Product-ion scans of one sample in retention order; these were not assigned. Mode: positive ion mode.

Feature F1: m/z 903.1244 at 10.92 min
[903.124,999]
[679.460,28]
[621.419,25]
[447.292,25]
[737.502,24]
[563.376,23]
[505.335,18]
[795.539,17]
[389.252,17]
[117.091,12]
[186.123,12]
[157.104,11]
[175.132,11]
[853.592,10]

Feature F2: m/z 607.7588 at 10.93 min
[447.293,999]
[563.379,830]
[389.251,739]
[505.338,712]
[438.290,619]
[409.266,578]
[380.248,505]
[467.314,496]
[117.093,446]
[313.199,425]
[371.240,357]
[496.331,339]
[351.226,323]
[331.208,318]

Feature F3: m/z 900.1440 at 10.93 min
[621.417,999]
[679.459,977]
[563.378,962]
[737.501,895]
[505.335,799]
[795.544,788]
[447.294,727]
[175.133,689]
[389.251,662]
[117.091,618]
[186.124,570]
[233.175,477]
[244.165,449]
[853.591,447]

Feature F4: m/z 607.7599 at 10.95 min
[505.337,999]
[447.292,811]
[380.249,618]
[496.328,561]
[389.248,519]
[409.266,497]
[563.374,490]
[438.290,488]
[467.311,484]
[117.092,328]
[371.240,275]
[448.300,275]
[313.201,275]
[438.793,275]

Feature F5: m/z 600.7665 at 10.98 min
[447.291,999]
[409.267,899]
[438.288,781]
[467.311,767]
[389.252,741]
[380.245,713]
[505.335,569]
[496.329,540]
[313.200,502]
[438.790,478]
[563.377,474]
[409.769,454]
[351.225,440]
[117.092,396]

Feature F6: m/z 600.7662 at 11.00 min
[447.294,999]
[438.287,756]
[467.309,720]
[389.249,719]
[380.246,717]
[409.267,648]
[505.334,435]
[496.329,395]
[409.768,374]
[117.092,345]
[313.198,334]
[351.227,320]
[331.210,302]
[563.378,298]

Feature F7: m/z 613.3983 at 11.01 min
[610.081,999]
[610.415,571]
[609.747,405]
[610.750,165]
[611.085,56]
[609.408,46]

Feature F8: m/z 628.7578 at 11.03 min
[628.761,999]
[621.425,52]
[609.409,46]
[505.330,44]
[190.900,41]
[609.744,40]
[610.082,32]
[496.332,30]
[438.284,28]
[438.787,27]

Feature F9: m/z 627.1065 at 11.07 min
[624.034,999]
[625.041,134]
[621.426,125]
[505.335,124]
[380.247,116]
[447.293,96]
[190.902,92]
[467.306,91]
[313.199,87]
[117.091,86]
[438.293,85]
[623.031,84]
[563.381,82]
[409.269,79]

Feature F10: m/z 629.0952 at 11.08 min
[629.094,999]
[447.296,25]
[505.338,20]
[621.414,20]
[563.379,18]
[389.257,16]
[380.244,13]
[467.310,13]
[409.272,13]
[525.351,12]
[496.332,12]
[331.210,12]
[438.286,11]
[506.333,11]

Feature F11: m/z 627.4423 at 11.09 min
[624.033,999]
[621.417,485]
[447.295,481]
[389.252,388]
[380.245,379]
[505.334,342]
[438.290,275]
[563.379,271]
[409.269,270]
[313.200,260]
[467.307,248]
[496.828,213]
[371.244,159]
[625.032,157]

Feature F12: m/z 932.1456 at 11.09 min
[932.144,999]
[679.461,27]
[795.544,26]
[737.504,25]
[621.420,25]
[505.334,24]
[447.295,22]
[563.376,21]
[186.126,21]
[215.143,20]
[389.250,18]
[929.660,18]
[796.557,17]
[911.622,16]

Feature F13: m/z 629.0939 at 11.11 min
[629.093,999]
[621.417,24]
[447.293,23]
[438.285,18]
[563.377,17]
[505.333,17]
[389.254,17]
[467.308,13]
[380.246,13]
[409.264,12]
[467.810,12]
[496.330,10]
[409.770,9]
[525.348,9]

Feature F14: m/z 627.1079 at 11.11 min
[624.034,999]
[621.421,699]
[389.251,695]
[447.293,602]
[505.334,602]
[563.380,494]
[409.266,482]
[438.288,433]
[380.247,422]
[467.308,401]
[117.091,377]
[496.329,334]
[313.199,314]
[438.793,301]

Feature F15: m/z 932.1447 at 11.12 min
[932.144,999]
[679.462,31]
[621.417,27]
[737.501,26]
[563.377,25]
[447.293,23]
[795.550,23]
[505.335,22]
[853.577,16]
[117.091,15]
[389.250,14]
[175.133,13]
[929.670,12]
[186.125,12]

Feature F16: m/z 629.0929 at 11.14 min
[629.093,999]
[447.294,22]
[505.335,20]
[621.419,18]
[409.268,17]
[389.250,16]
[563.376,16]
[438.288,14]
[380.246,13]
[467.310,12]
[313.197,11]
[496.330,10]
[351.225,9]
[409.769,8]

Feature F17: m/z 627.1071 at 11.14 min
[447.292,999]
[621.420,815]
[505.335,806]
[389.251,804]
[624.031,786]
[563.376,777]
[438.288,769]
[409.266,579]
[467.307,497]
[380.245,470]
[496.328,455]
[409.768,332]
[438.787,313]
[175.134,307]

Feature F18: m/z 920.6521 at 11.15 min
[447.293,999]
[117.091,953]
[563.376,921]
[621.418,900]
[175.134,877]
[505.334,869]
[679.460,824]
[737.503,779]
[795.544,737]
[389.252,645]
[233.175,636]
[186.125,623]
[853.587,545]
[157.122,511]

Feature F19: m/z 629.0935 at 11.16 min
[629.093,999]
[621.418,19]
[389.251,19]
[505.335,19]
[447.295,18]
[563.377,15]
[438.286,14]
[409.267,13]
[467.307,11]
[380.245,9]
[496.329,8]
[525.352,7]
[117.091,7]
[351.224,7]

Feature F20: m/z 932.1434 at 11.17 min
[932.144,999]
[621.418,27]
[737.498,27]
[679.458,24]
[563.376,22]
[447.295,21]
[505.336,20]
[795.544,17]
[175.133,15]
[853.585,14]
[186.125,13]
[157.121,12]
[738.503,12]
[117.091,11]

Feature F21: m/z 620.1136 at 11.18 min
[540.006,999]
[409.267,496]
[438.288,430]
[447.293,404]
[477.989,370]
[380.246,339]
[467.309,331]
[389.251,324]
[558.017,282]
[351.225,216]
[496.332,214]
[475.994,206]
[505.335,203]
[438.792,193]

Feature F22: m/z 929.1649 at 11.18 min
[679.460,999]
[621.419,975]
[563.377,938]
[505.334,915]
[795.546,877]
[737.507,797]
[447.293,792]
[186.124,701]
[853.586,644]
[389.253,592]
[117.092,529]
[175.133,500]
[233.176,469]
[157.122,462]

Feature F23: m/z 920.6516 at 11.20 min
[447.293,999]
[679.461,961]
[621.414,919]
[505.335,919]
[563.377,913]
[795.542,853]
[117.092,832]
[737.502,826]
[389.251,741]
[175.133,694]
[186.124,592]
[157.104,565]
[853.589,565]
[680.466,549]

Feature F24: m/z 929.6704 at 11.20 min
[679.462,999]
[447.294,801]
[737.504,788]
[563.377,739]
[505.337,734]
[621.419,726]
[795.539,636]
[853.587,537]
[389.251,494]
[186.125,484]
[175.133,471]
[117.091,456]
[680.464,362]
[157.122,332]

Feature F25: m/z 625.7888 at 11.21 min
[623.032,999]
[622.030,624]
[447.293,274]
[389.251,240]
[438.289,227]
[621.420,225]
[505.335,218]
[409.267,195]
[563.376,189]
[380.245,178]
[467.308,168]
[624.035,157]
[438.789,149]
[496.329,132]

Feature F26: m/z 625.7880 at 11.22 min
[623.031,999]
[622.029,631]
[621.418,273]
[447.292,251]
[505.333,245]
[409.266,238]
[438.287,221]
[389.250,221]
[563.378,200]
[467.308,187]
[380.246,162]
[624.034,153]
[496.329,146]
[175.133,125]

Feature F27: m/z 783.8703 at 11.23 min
[783.871,999]
[184.074,77]
[467.307,63]
[438.290,60]
[496.324,58]
[409.266,54]
[496.834,46]
[628.752,37]
[438.793,36]
[563.380,31]
[629.089,28]
[505.338,27]
[525.848,26]
[679.459,23]

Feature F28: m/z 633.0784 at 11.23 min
[629.762,999]
[629.427,793]
[630.095,520]
[629.093,134]
[630.432,126]
[630.764,33]
[628.760,32]

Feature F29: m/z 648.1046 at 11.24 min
[648.106,999]
[628.761,391]
[629.091,351]
[629.427,202]
[629.766,129]
[380.250,55]
[438.288,48]
[621.413,45]
[505.342,43]
[232.115,38]
[389.251,32]
[186.123,31]
[525.349,31]
[203.052,30]

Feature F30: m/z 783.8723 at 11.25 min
[783.873,999]
[184.072,52]
[554.367,49]
[409.267,45]
[525.353,44]
[447.294,42]
[467.304,39]
[496.332,39]
[284.815,39]
[525.860,38]
[438.787,35]
[351.227,34]
[505.343,32]
[175.133,29]

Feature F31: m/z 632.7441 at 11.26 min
[629.428,999]
[629.762,591]
[629.094,547]
[630.096,197]
[630.431,79]
[628.758,37]

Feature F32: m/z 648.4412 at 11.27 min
[648.441,999]
[628.758,75]
[629.093,57]
[629.426,54]
[438.287,30]
[389.249,28]
[409.275,26]
[447.295,24]
[563.378,24]
[380.244,23]
[496.333,23]
[467.305,21]
[331.210,18]
[313.199,17]

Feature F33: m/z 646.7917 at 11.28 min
[628.757,999]
[629.092,703]
[505.335,606]
[629.428,490]
[438.287,476]
[447.294,467]
[563.378,368]
[380.247,320]
[629.759,314]
[496.334,306]
[233.169,296]
[621.427,290]
[409.770,289]
[389.253,275]

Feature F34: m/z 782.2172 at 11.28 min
[525.350,999]
[554.377,888]
[438.286,832]
[447.292,613]
[496.331,609]
[184.077,601]
[737.502,597]
[612.413,589]
[467.316,577]
[313.196,561]
[409.267,557]
[612.912,466]
[467.814,458]
[389.251,450]

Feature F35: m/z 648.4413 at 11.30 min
[648.441,999]
[467.307,25]
[447.289,24]
[438.290,22]
[629.091,22]
[389.252,21]
[621.418,19]
[628.758,18]
[409.265,18]
[505.330,18]
[380.247,14]
[371.241,14]
[563.377,13]
[467.810,12]

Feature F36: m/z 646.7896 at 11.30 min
[389.253,999]
[409.266,969]
[438.288,935]
[621.417,866]
[496.332,811]
[380.246,768]
[505.331,682]
[563.375,647]
[447.293,617]
[467.307,599]
[409.774,592]
[313.195,516]
[117.089,512]
[525.355,503]

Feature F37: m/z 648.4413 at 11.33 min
[648.441,999]
[438.288,21]
[447.291,20]
[409.264,20]
[505.337,19]
[621.417,18]
[380.246,17]
[389.252,17]
[563.376,16]
[467.309,15]
[496.332,12]
[438.786,10]
[313.200,10]
[117.093,10]

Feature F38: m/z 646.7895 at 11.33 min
[447.294,999]
[505.336,693]
[409.266,666]
[563.376,591]
[621.416,573]
[496.327,556]
[438.288,536]
[389.250,530]
[380.247,495]
[117.091,429]
[467.309,413]
[525.351,319]
[313.200,298]
[438.789,286]

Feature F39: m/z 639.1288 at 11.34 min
[447.293,999]
[438.288,874]
[467.310,826]
[389.253,719]
[409.267,716]
[496.327,665]
[505.337,603]
[438.791,580]
[380.247,580]
[380.746,573]
[351.225,521]
[409.769,438]
[525.350,432]
[117.092,379]

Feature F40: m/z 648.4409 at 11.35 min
[648.441,999]
[447.293,20]
[621.419,18]
[438.288,18]
[505.335,17]
[389.252,17]
[409.268,16]
[467.308,16]
[496.331,15]
[563.379,14]
[380.246,14]
[117.092,9]
[467.811,9]
[622.426,8]

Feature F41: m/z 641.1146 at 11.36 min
[438.288,999]
[447.293,955]
[409.268,803]
[467.307,714]
[380.247,579]
[505.336,536]
[496.330,525]
[389.250,480]
[525.352,385]
[438.789,370]
[563.374,332]
[313.198,318]
[117.092,316]
[351.223,312]

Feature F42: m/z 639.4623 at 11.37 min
[438.288,999]
[409.268,918]
[467.309,739]
[380.245,700]
[447.294,652]
[496.329,568]
[505.337,521]
[117.092,474]
[389.251,468]
[438.789,451]
[351.224,417]
[525.349,409]
[409.768,319]
[467.809,295]

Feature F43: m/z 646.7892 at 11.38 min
[447.293,999]
[563.376,865]
[621.419,859]
[505.336,840]
[389.251,792]
[409.269,776]
[438.286,755]
[467.311,661]
[496.329,612]
[380.246,569]
[117.091,386]
[438.790,381]
[313.200,376]
[467.810,362]

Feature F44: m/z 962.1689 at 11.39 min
[960.665,999]
[962.171,261]

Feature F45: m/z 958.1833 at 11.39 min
[679.462,999]
[621.418,910]
[737.504,895]
[795.543,860]
[505.334,787]
[447.294,774]
[563.375,748]
[157.122,620]
[186.125,534]
[853.587,523]
[389.252,490]
[958.193,488]
[233.177,484]
[117.092,480]

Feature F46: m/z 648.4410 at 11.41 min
[648.441,999]
[447.293,19]
[621.420,15]
[438.288,15]
[563.377,14]
[467.308,13]
[409.267,13]
[505.333,13]
[389.252,12]
[380.246,12]
[496.332,12]
[525.349,8]
[351.226,7]
[467.811,7]

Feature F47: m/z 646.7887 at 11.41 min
[447.293,999]
[621.418,842]
[438.288,830]
[505.333,767]
[409.266,762]
[389.251,719]
[467.310,709]
[563.377,669]
[380.246,596]
[496.329,474]
[467.811,408]
[117.092,352]
[438.793,342]
[525.351,322]

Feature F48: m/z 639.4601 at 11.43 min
[409.267,999]
[438.287,842]
[467.308,807]
[380.245,719]
[447.290,682]
[389.252,589]
[496.331,530]
[505.335,509]
[438.787,454]
[467.810,415]
[563.375,348]
[351.223,346]
[117.091,344]
[525.351,325]

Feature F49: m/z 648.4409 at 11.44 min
[648.441,999]
[447.292,16]
[621.418,16]
[505.337,15]
[438.289,15]
[409.266,14]
[563.375,14]
[467.307,14]
[389.251,12]
[380.246,11]
[496.330,10]
[409.768,8]
[525.350,8]
[117.091,7]

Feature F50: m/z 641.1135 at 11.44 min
[409.268,999]
[447.293,999]
[438.289,959]
[467.310,834]
[380.247,800]
[389.252,743]
[505.334,597]
[496.329,551]
[117.091,487]
[409.769,449]
[438.790,445]
[621.418,420]
[351.224,411]
[563.377,403]

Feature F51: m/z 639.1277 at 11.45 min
[438.288,999]
[409.267,936]
[467.307,852]
[380.246,828]
[447.293,742]
[496.331,628]
[389.251,593]
[467.811,516]
[505.335,465]
[525.349,409]
[351.226,402]
[409.770,399]
[438.792,392]
[117.091,381]

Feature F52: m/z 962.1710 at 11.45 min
[960.664,999]
[962.170,262]

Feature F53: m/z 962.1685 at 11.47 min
[960.664,999]
[962.170,244]
[959.637,22]

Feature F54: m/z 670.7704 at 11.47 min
[648.440,999]
[648.107,907]
[648.777,642]
[667.790,345]
[649.109,290]
[667.455,253]
[668.117,168]
[649.443,132]
[668.451,91]
[649.790,20]

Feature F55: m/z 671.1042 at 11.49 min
[648.442,999]
[648.108,839]
[648.772,668]
[667.788,650]
[668.126,499]
[667.455,347]
[668.455,275]
[649.111,230]
[649.446,79]
[668.797,71]
[649.784,48]
[669.122,34]
[668.533,24]
[668.329,20]

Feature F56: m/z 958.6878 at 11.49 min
[679.461,999]
[621.418,976]
[737.507,861]
[563.379,820]
[505.332,693]
[447.294,571]
[157.122,564]
[175.132,544]
[795.543,517]
[117.092,515]
[853.582,469]
[389.257,441]
[186.124,439]
[157.104,385]

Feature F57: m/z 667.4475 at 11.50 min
[667.454,999]
[648.106,716]
[648.440,589]
[648.774,352]
[649.107,193]
[505.334,61]
[649.438,56]
[648.032,50]
[447.293,38]
[621.419,36]
[380.246,33]
[389.246,32]
[496.328,30]
[409.265,21]

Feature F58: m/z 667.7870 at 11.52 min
[667.788,999]
[648.441,307]
[648.107,274]
[648.776,151]
[649.111,61]
[467.314,24]
[447.298,22]
[505.336,22]
[438.293,21]
[409.266,19]
[621.416,19]
[496.328,18]
[117.092,18]
[389.247,17]

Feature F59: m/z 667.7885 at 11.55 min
[667.788,999]
[648.106,62]
[648.438,46]
[648.772,35]
[409.266,27]
[380.246,24]
[447.296,22]
[438.293,21]
[496.333,21]
[389.251,19]
[505.335,15]
[467.311,15]
[649.113,14]
[525.347,13]

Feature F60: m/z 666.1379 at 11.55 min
[648.109,999]
[648.442,713]
[447.291,671]
[409.269,662]
[380.245,655]
[505.333,622]
[467.309,563]
[621.424,452]
[438.288,451]
[648.779,449]
[563.380,386]
[438.792,383]
[496.325,367]
[496.836,343]

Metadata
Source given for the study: food metagenome
Instrument: maXis
Method: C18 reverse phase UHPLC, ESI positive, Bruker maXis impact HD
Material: Vegetable_chips_NFS
Extract: ethanol-water (19:1)
Setting: solid material, frozen
Food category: food_source_complex
Study: GFOP - Food - Beverage - Data set 1
MassIVE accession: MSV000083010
